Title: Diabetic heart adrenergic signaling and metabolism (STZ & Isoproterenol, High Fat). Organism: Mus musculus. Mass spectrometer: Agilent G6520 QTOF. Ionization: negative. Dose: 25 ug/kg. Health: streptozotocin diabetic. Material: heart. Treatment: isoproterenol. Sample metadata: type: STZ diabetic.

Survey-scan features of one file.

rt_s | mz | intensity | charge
194 | 265.141 | 4.0e4 | 1
194 | 339.192 | 4.0e4 | 1
195 | 767.472 | 4.7e3 | 1
196 | 602.432 | 5.3e3 | 1
198 | 207.133 | 9.2e3 | 1
198 | 239.061 | 5.3e3 | -
199 | 325.177 | 1.4e5 | 1
200 | 793.498 | 1.1e4 | 1
200 | 183.007 | 6.3e3 | -
203 | 819.499 | 1.6e4 | 1
203 | 574.438 | 8.2e3 | 1
204 | 311.162 | 1.6e5 | 1
204 | 604.448 | 1.0e4 | 1
204 | 616.449 | 4.7e3 | 1
206 | 769.486 | 5.0e4 | 1
207 | 390.259 | 2.6e4 | 1
207 | 523.271 | 4.9e3 | -
209 | 407.286 | 1.1e4 | 1
210 | 297.146 | 6.0e4 | 1
211 | 388.242 | 1.1e4 | -
211 | 618.464 | 9.8e3 | 1
211 | 157.033 | 6.5e3 | 1
211 | 795.508 | 5.4e3 | 1
212 | 217.026 | 3.5e4 | -
213 | 216.031 | 7.3e3 | -
214 | 386.229 | 2.6e4 | 1
216 | 215.028 | 9.7e4 | -
216 | 362.229 | 1.1e4 | -
217 | 588.454 | 5.5e3 | -
222 | 355.257 | 2.1e4 | 1
222 | 357.272 | 1.6e4 | 1
223 | 359.287 | 5.0e3 | 1
225 | 793.537 | 4.9e3 | -
226 | 363.203 | 1.9e4 | 1
226 | 772.506 | 7.1e3 | 1
227 | 365.208 | 1.1e4 | 1
228 | 327.226 | 2.7e6 | 1
228 | 331.256 | 1.8e5 | 1
228 | 507.286 | 3.9e4 | 1
228 | 333.269 | 1.2e4 | 1
229 | 329.242 | 1.1e6 | 1
229 | 130.084 | 1.1e5 | -
229 | 771.501 | 1.4e4 | -
230 | 509.300 | 1.3e4 | 1
231 | 888.558 | 3.3e4 | 1
231 | 181.067 | 9.7e3 | 1
231 | 1156.772 | 6.0e3 | 1
232 | 310.144 | 1.1e4 | -
232 | 335.288 | 7.8e3 | 1
232 | 891.545 | 6.8e3 | 1
233 | 131.087 | 8.8e3 | -
233 | 867.518 | 8.3e3 | -
233 | 317.239 | 4.9e3 | 1
236 | 303.227 | 1.0e6 | 1
236 | 307.258 | 9.8e4 | 1
236 | 113.022 | 1.4e4 | -
236 | 315.226 | 1.3e4 | 1
237 | 305.242 | 2.6e5 | 1
237 | 309.274 | 1.8e5 | 1
237 | 864.516 | 4.0e4 | 1
237 | 483.287 | 1.4e4 | 1
239 | 199.002 | 1.7e4 | 1
240 | 295.258 | 2.0e4 | 1
240 | 866.516 | 1.9e4 | -
240 | 293.242 | 7.0e3 | 1
241 | 337.304 | 2.4e4 | 1
241 | 900.558 | 4.5e3 | 1
241 | 143.032 | 4.4e3 | -
242 | 301.211 | 2.9e5 | 1
242 | 777.495 | 4.6e3 | -
242 | 85.028 | 4.5e3 | -
243 | 297.272 | 1.2e4 | 1
243 | 814.521 | 7.2e3 | 1
243 | 945.616 | 4.8e3 | 1
244 | 481.273 | 5.2e3 | -
244 | 377.227 | 5.0e3 | 1
245 | 281.243 | 3.8e6 | 1
245 | 461.302 | 2.1e4 | 1
246 | 283.259 | 8.8e5 | 1
246 | 311.288 | 2.0e4 | -
247 | 583.459 | 4.4e3 | -
247 | 463.317 | 4.3e3 | 1
248 | 361.228 | 5.2e3 | -
249 | 179.052 | 5.7e4 | -
249 | 793.507 | 1.7e4 | 1
249 | 375.215 | 8.1e3 | 1
249 | 581.444 | 8.0e3 | 1
250 | 279.228 | 1.1e7 | 1
250 | 790.525 | 2.4e5 | 1
250 | 459.288 | 6.7e4 | 1
250 | 1108.774 | 3.8e4 | 1
250 | 748.514 | 4.8e3 | 1
250 | 161.042 | 4.8e3 | -
250 | 312.292 | 4.7e3 | -
251 | 269.243 | 5.4e4 | 1
253 | 267.228 | 3.3e4 | 1
253 | 1084.774 | 1.1e4 | 1
253 | 457.273 | 5.9e3 | 1
254 | 277.212 | 1.1e6 | 1
254 | 89.023 | 1.3e4 | -
